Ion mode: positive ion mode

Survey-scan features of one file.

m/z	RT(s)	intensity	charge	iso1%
291.259	733	1.2e1	-	-
223.989	733	1.2e1	-	-
256.907	733	3.0e0	-	-
169.983	734	8.1e0	-	-
256.907	735	3.0e0	-	-
195.990	735	5.1e0	-	-
172.003	735	4.1e0	-	-
141.962	736	3.4e1	-	-
371.276	736	1.0e1	-	-
100.015	736	1.5e1	-	-
140.951	736	8.4e0	-	-
523.355	736	5.1e0	-	-
163.996	736	4.1e0	-	-
512.412	737	4.1e0	-	-
100.964	737	4.1e0	-	-
118.960	737	3.0e0	-	-
158.006	738	1.6e1	-	-
110.521	738	9.1e0	-	-
140.994	738	2.0e1	-	-
114.014	739	6.2e0	-	-
101.971	739	3.0e0	-	-
113.967	739	3.3e1	-	-
153.991	739	5.1e0	-	-
111.776	739	2.0e0	-	-
153.960	740	8.1e0	-	-
138.973	740	1.1e1	-	-
108.022	740	4.1e0	-	-
186.965	741	3.5e1	-	-
184.986	741	3.2e1	-	-
128.951	741	2.1e1	-	-
182.983	741	1.9e1	-	-
102.014	741	6.1e0	-	-
101.014	741	5.1e0	-	-
101.072	742	1.2e1	-	-
158.000	742	1.0e1	-	-
137.967	742	9.1e0	-	-
124.951	742	4.1e0	-	-
111.519	743	3.0e1	-	-
130.966	743	1.5e1	-	-
518.374	744	2.0e0	-	-
115.967	744	3.2e1	-	-
522.355	744	2.7e1	-	-
101.966	744	5.1e0	-	-
143.965	745	2.8e1	-	-
130.970	745	1.2e1	-	-
114.015	745	8.1e0	-	-
111.701	745	3.0e0	-	-
102.132	746	6.4e0	-	-
140.468	746	3.0e0	-	-
158.007	746	1.1e1	-	-
163.993	746	7.1e0	-	-
113.964	747	3.6e1	-	-
205.088	747	5.4e0	-	-
260.896	747	3.0e0	-	-
243.888	747	2.0e1	-	-
512.413	747	8.1e0	-	-
138.974	747	7.5e0	-	-
112.518	748	2.5e1	-	-
142.990	748	1.2e1	-	-
284.908	748	1.1e1	-	-
143.964	749	3.0e1	-	-
144.987	749	6.1e0	-	-
165.991	749	1.4e1	-	-
112.967	749	1.3e1	-	-
111.981	749	1.1e1	-	-
108.022	749	5.1e0	-	-
223.993	750	1.4e1	-	-
137.963	750	1.0e1	-	-
140.953	750	9.1e0	-	-
113.968	751	3.0e1	-	-
101.508	751	9.1e0	-	-
114.966	751	5.1e0	-	-
105.947	751	4.1e0	-	-
158.002	751	1.3e1	-	-
124.969	751	7.1e0	-	-
117.965	752	1.8e1	-	-
156.995	752	1.0e1	-	-
556.449	752	6.1e0	-	-
149.026	752	2.1e1	-	-
130.971	752	9.3e0	-	-
114.021	753	5.1e0	-	-
141.958	753	3.2e1	-	-
424.374	753	5.1e0	-	-
149.988	753	4.4e0	-	-
381.103	753	4.0e0	-	-
429.326	754	1.0e1	-	-
245.879	754	1.0e1	-	-
205.091	754	9.1e0	-	-
314.913	754	3.0e0	-	-
182.970	754	3.2e1	-	-
154.970	754	1.2e1	-	-
600.475	754	3.7e0	-	-
467.729	754	2.0e0	-	-
474.340	755	4.1e0	-	-
128.954	755	2.3e1	-	-
100.012	755	1.6e1	-	-
142.995	756	1.0e1	-	-
256.902	756	7.1e0	-	-
124.961	756	5.1e0	-	-
161.984	756	4.1e0	-	-
110.978	756	4.1e0	-	-
110.021	757	2.4e1	-	-
125.966	757	1.7e1	-	-
102.128	757	8.1e0	-	-
130.016	757	5.1e0	-	-
479.839	757	2.0e0	-	-
112.955	758	7.1e0	-	-
155.985	758	3.0e0	-	-
438.396	758	3.0e0	-	-
133.930	758	2.0e0	-	-
243.883	759	2.0e1	-	-
182.991	759	1.3e1	-	-
128.958	759	1.9e1	-	-
130.975	759	9.1e0	-	-
153.956	759	5.1e0	-	-
113.016	760	2.8e1	-	-
473.339	760	1.4e1	-	-
138.974	760	8.1e0	-	-
108.023	760	5.1e0	-	-
151.976	760	4.1e0	-	-
140.995	761	2.7e1	-	-
522.351	761	9.4e0	-	-
101.965	761	3.0e0	-	-
113.965	762	2.9e1	-	-
337.278	762	2.6e1	-	-
509.285	762	7.1e0	-	-
110.518	762	5.1e0	-	-
163.995	762	5.1e0	-	-
109.020	762	4.1e0	-	-
126.971	762	3.4e0	-	-
279.160	763	7.4e0	-	-
102.125	763	3.0e0	-	-
128.961	763	1.2e1	-	-
149.958	763	4.3e0	-	-
451.365	764	1.0e1	-	-
150.026	764	3.0e0	-	-
178.989	765	6.1e0	-	-
101.972	765	4.5e0	-	-
565.192	765	3.0e0	-	-
224.983	765	3.0e0	-	-
241.891	765	1.9e1	-	-
112.520	766	2.2e1	-	-
165.989	766	1.7e1	-	-
156.987	766	9.1e0	-	-
133.930	766	4.1e0	-	-
101.073	766	1.1e1	-	-
338.264	766	6.1e0	-	-
114.969	766	4.1e0	-	-
110.022	767	2.5e1	-	-
144.974	767	7.4e0	-	-
110.522	767	7.1e0	-	-
139.020	767	3.0e0	-	-
117.963	767	1.8e1	-	-
125.967	767	9.1e0	-	-
101.507	767	8.1e0	-	-
143.959	768	2.9e1	-	-
510.305	768	3.0e0	-	-
140.998	768	2.5e1	-	-
337.274	768	1.9e1	-	-
223.992	768	1.9e1	-	-
100.010	768	1.5e1	-	-
101.964	768	6.1e0	-	-
149.944	768	4.7e0	-	-
113.967	769	2.9e1	-	-
113.015	769	2.7e1	-	-
284.904	769	1.1e1	-	-
156.996	769	7.2e0	-	-
100.953	769	3.0e0	-	-
102.126	769	4.1e0	-	-
451.346	769	3.0e0	-	-
101.011	770	8.1e0	-	-
179.997	770	4.1e0	-	-
111.976	770	5.1e0	-	-
110.517	771	6.1e0	-	-
100.957	771	4.1e0	-	-
142.993	771	1.3e1	-	-
256.911	772	6.1e0	-	-
112.086	772	3.0e0	-	-
102.096	772	3.0e0	-	-
101.969	772	3.0e0	-	-
340.363	773	9.1e0	-	-
146.985	773	3.0e0	-	-
158.963	773	3.7e1	-	-
224.994	773	5.1e0	-	-
376.821	773	2.0e0	-	-
113.019	774	2.7e1	-	-
100.011	774	1.6e1	-	-
137.962	774	8.1e0	-	-
110.019	774	3.0e1	-	-
241.894	774	2.1e1	-	-
138.972	775	1.0e1	-	-
113.517	775	7.1e0	-	-
399.834	775	2.0e0	-	-
152.971	775	2.0e0	-	-
247.906	775	3.0e0	-	-
406.834	776	4.1e0	-	-
102.087	776	5.1e0	-	-
604.225	776	3.0e0	-	-
108.516	777	2.0e0	-	-
114.518	777	3.0e0	-	-
156.990	778	1.4e1	-	-
142.993	778	1.3e1	-	-
140.997	779	3.3e1	-	-
165.985	779	1.6e1	-	-
101.511	779	8.1e0	-	-
153.973	779	8.1e0	-	-
482.387	779	5.1e0	-	-
112.110	779	3.0e0	-	-
125.964	780	9.1e0	-	-
111.974	780	6.1e0	-	-
241.884	781	1.9e1	-	-
142.988	781	1.8e1	-	-
102.125	781	4.1e0	-	-
109.520	781	4.1e0	-	-
169.967	781	4.4e0	-	-
102.508	781	4.1e0	-	-
223.987	782	2.3e1	-	-
140.963	782	1.1e1	-	-
128.953	782	1.1e1	-	-
102.093	782	4.1e0	-	-
158.000	782	1.0e1	-	-
100.958	782	5.7e0	-	-
109.972	782	3.0e0	-	-
439.775	782	2.0e0	-	-
183.965	783	9.2e0	-	-
101.006	783	8.8e0	-	-
108.028	783	3.0e0	-	-
243.885	783	1.9e1	-	-
101.506	783	1.3e1	-	-
130.969	783	9.1e0	-	-
115.968	784	3.1e1	-	-
113.968	784	2.6e1	-	-
101.069	785	1.3e1	-	-
113.528	785	4.1e0	-	-
337.276	785	2.4e1	-	-
153.959	785	1.0e1	-	-
165.994	786	1.6e1	-	-
417.248	786	4.1e0	-	-
195.995	786	7.0e0	-	-
680.634	786	2.0e0	-	-
145.954	787	1.3e1	-	-
142.967	787	6.2e0	-	-
463.278	787	3.0e0	-	-
102.131	787	5.1e0	-	-
100.010	788	1.5e1	-	-
117.960	788	9.1e0	-	-
144.990	788	6.6e0	-	-
113.964	789	2.1e1	-	-
101.075	789	1.9e1	-	-
101.511	789	1.1e1	-	-
117.964	789	1.2e1	-	-
110.960	789	5.1e0	-	-
160.977	789	5.1e0	-	-
185.997	789	3.9e0	-	-
458.344	789	2.0e0	-	-
158.962	790	2.4e1	-	-
128.951	790	1.4e1	-	-
113.966	790	2.3e1	-	-
223.991	790	1.9e1	-	-
152.004	790	2.0e0	-	-
114.015	791	1.2e1	-	-
151.976	791	4.1e0	-	-
775.685	791	2.0e0	-	-
109.978	791	2.0e0	-	-
163.988	791	6.1e0	-	-
110.517	791	5.1e0	-	-
507.744	791	3.0e0	-	-
562.516	791	2.0e0	-	-
245.883	792	1.3e1	-	-
201.968	792	3.0e0	-	-
443.330	793	3.0e0	-	-
243.888	793	2.6e1	-	-
345.845	793	2.0e0	-	-
186.977	794	3.1e1	-	-
145.958	794	2.1e1	-	-
154.968	794	1.8e1	-	-
509.430	794	4.1e0	-	-
364.332	794	3.0e0	-	-
137.973	795	1.4e1	-	-
102.513	795	5.1e0	-	-
110.972	795	4.1e0	-	-
101.008	796	9.0e0	-	-
154.974	797	1.7e1	-	-
117.959	797	1.1e1	-	-
128.951	797	9.1e0	-	-
632.625	797	2.0e0	-	-
270.094	797	1.0e1	-	-
242.888	797	6.1e0	-	-
491.161	797	3.0e0	-	-
102.010	797	3.0e0	-	-
302.974	798	8.4e0	-	-
509.430	798	4.1e0	-	-
644.615	798	2.0e0	-	-
241.889	799	2.7e1	-	-
223.991	799	2.2e1	-	-
165.992	799	1.5e1	-	-
284.911	799	1.2e1	-	-
165.988	799	2.5e1	-	-
100.012	799	1.7e1	-	-
337.273	799	1.5e1	-	-
102.129	799	1.0e1	-	-
790.583	799	2.0e0	-	-
142.989	800	1.4e1	-	-
290.604	800	6.1e0	-	-
447.269	800	2.4e1	-	-
186.973	801	2.7e1	-	-
337.278	801	1.4e1	-	-
100.961	801	1.1e1	-	-
102.093	801	3.0e0	-	-
109.017	801	3.0e0	-	-
114.021	801	8.1e0	-	-
245.882	802	1.1e1	-	-
112.976	802	5.3e0	-	-
760.586	802	2.0e0	-	-
141.001	802	3.0e1	-	-
242.887	802	5.5e0	-	-
183.970	802	4.1e0	-	-
115.964	803	2.7e1	-	-
159.972	804	6.5e0	-	-
140.461	804	2.0e0	-	-
110.020	804	2.8e1	-	-
137.970	804	1.0e1	-	-
130.966	804	7.1e0	-	-
102.505	804	6.0e0	-	-
171.981	804	3.0e0	-	-
145.957	805	1.8e1	-	-
112.119	805	4.1e0	-	-
578.202	805	3.8e0	-	-
110.518	806	4.1e0	-	-
108.512	806	4.1e0	-	-
186.978	806	3.2e1	-	-
110.017	806	2.8e1	-	-
102.131	807	9.1e0	-	-
102.090	807	4.1e0	-	-
112.681	807	3.0e0	-	-
585.189	807	2.0e0	-	-
141.961	807	2.8e1	-	-
213.896	807	5.1e0	-	-
131.533	807	3.0e0	-	-
580.211	808	3.0e0	-	-
108.958	808	3.0e0	-	-
112.518	808	3.0e1	-	-
103.960	808	4.1e0	-	-
243.890	809	3.6e1	-	-
101.012	809	7.1e0	-	-
111.889	809	3.0e0	-	-
113.147	809	2.0e0	-	-
241.893	809	2.1e1	-	-
505.254	809	1.1e1	-	-
223.990	810	2.0e1	-	-
796.064	810	2.0e0	-	-
113.968	810	2.6e1	-	-
537.515	810	2.0e0	-	-
140.996	811	3.5e1	-	-
113.965	811	2.5e1	-	-
138.976	811	1.0e1	-	-
128.953	811	9.1e0	-	-
126.971	811	6.1e0	-	-
112.387	811	2.0e0	-	-
101.071	812	1.7e1	-	-
137.968	812	1.2e1	-	-
112.084	812	5.1e0	-	-
300.983	812	4.1e0	-	-
158.964	813	2.5e1	-	-
302.972	813	1.1e1	-	-
484.716	813	2.0e0	-	-
465.264	813	2.5e1	-	-
141.988	814	3.5e1	-	-
143.959	814	2.9e1	-	-
284.919	814	1.5e1	1	20
102.086	814	5.1e0	-	-
114.012	815	8.1e0	-	-
117.965	815	9.2e0	-	-
102.124	815	8.1e0	-	-
131.528	815	4.1e0	-	-
108.021	815	4.1e0	-	-
622.649	815	4.1e0	-	-
101.076	816	1.3e1	-	-
178.992	816	7.1e0	-	-
173.131	816	2.0e0	-	-
125.974	816	1.2e1	-	-
111.738	816	4.8e0	-	-
109.973	816	3.0e0	-	-
465.260	817	2.1e1	-	-
111.824	817	3.7e0	-	-
243.889	817	3.2e1	-	-
138.984	817	1.1e1	-	-
541.169	817	5.1e0	-	-
182.967	818	2.9e1	-	-
100.868	818	3.0e0	-	-
187.985	818	1.0e1	-	-
124.965	818	4.1e0	-	-
510.511	819	6.1e0	-	-
111.941	819	3.0e0	-	-
225.438	819	2.0e0	-	-
578.209	819	3.0e0	-	-
620.623	819	3.0e0	-	-
928.243	819	3.0e0	-	-
101.508	820	1.1e1	-	-
146.980	820	7.1e0	-	-
